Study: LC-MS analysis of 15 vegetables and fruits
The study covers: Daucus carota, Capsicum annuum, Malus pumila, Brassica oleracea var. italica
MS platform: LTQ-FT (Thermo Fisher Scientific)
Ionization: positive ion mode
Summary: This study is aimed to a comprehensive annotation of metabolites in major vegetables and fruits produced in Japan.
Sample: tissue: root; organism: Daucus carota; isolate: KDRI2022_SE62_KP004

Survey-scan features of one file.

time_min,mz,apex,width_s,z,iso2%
9.48,439.932,1.1e5,32,-,-
9.55,197.040,1.7e5,32,-,-
9.55,847.063,1.1e5,25,-,-
9.61,265.015,7.9e5,32,1,23
9.61,241.999,4.0e5,28,1,33
9.61,677.020,3.4e5,25,-,-
9.61,192.062,2.8e5,32,-,-
9.61,675.749,2.5e5,33,-,-
9.61,614.739,2.5e5,33,-,-
9.61,612.644,2.5e5,25,-,-
9.61,747.088,2.0e5,25,-,-
9.61,843.095,2.0e5,25,-,-
9.61,674.480,1.8e5,28,-,-
9.61,671.961,1.6e5,28,-,-
9.61,169.046,1.4e5,37,-,-
9.61,423.955,1.4e5,25,-,-
9.61,610.566,1.3e5,28,-,-
9.61,736.425,1.2e5,18,-,-
9.61,967.420,1.2e5,33,-,-
9.61,959.668,1.1e5,33,-,-
9.61,394.974,1.0e5,28,-,-
9.61,846.078,1.0e5,18,-,-
9.61,424.954,8.8e4,23,-,-
9.69,257.977,4.5e5,29,1,-
9.69,750.204,2.4e5,28,-,-
9.69,962.235,1.6e5,25,-,-
9.69,151.035,1.5e5,28,-,-
9.69,234.961,1.4e5,28,-,-
9.69,615.790,1.1e5,28,-,-
9.69,751.777,9.8e4,33,-,-
9.69,218.983,9.5e4,28,-,-
9.69,441.868,9.4e4,25,-,-
9.74,280.993,7.0e5,28,1,12
9.74,213.018,2.8e5,29,-,-
9.74,208.039,2.0e5,29,-,-
9.74,748.638,1.7e5,22,-,-
9.74,483.903,1.6e5,25,-,-
9.74,296.970,1.2e5,26,-,-
9.74,185.023,1.0e5,29,-,-
9.79,190.002,1.2e5,26,-,-
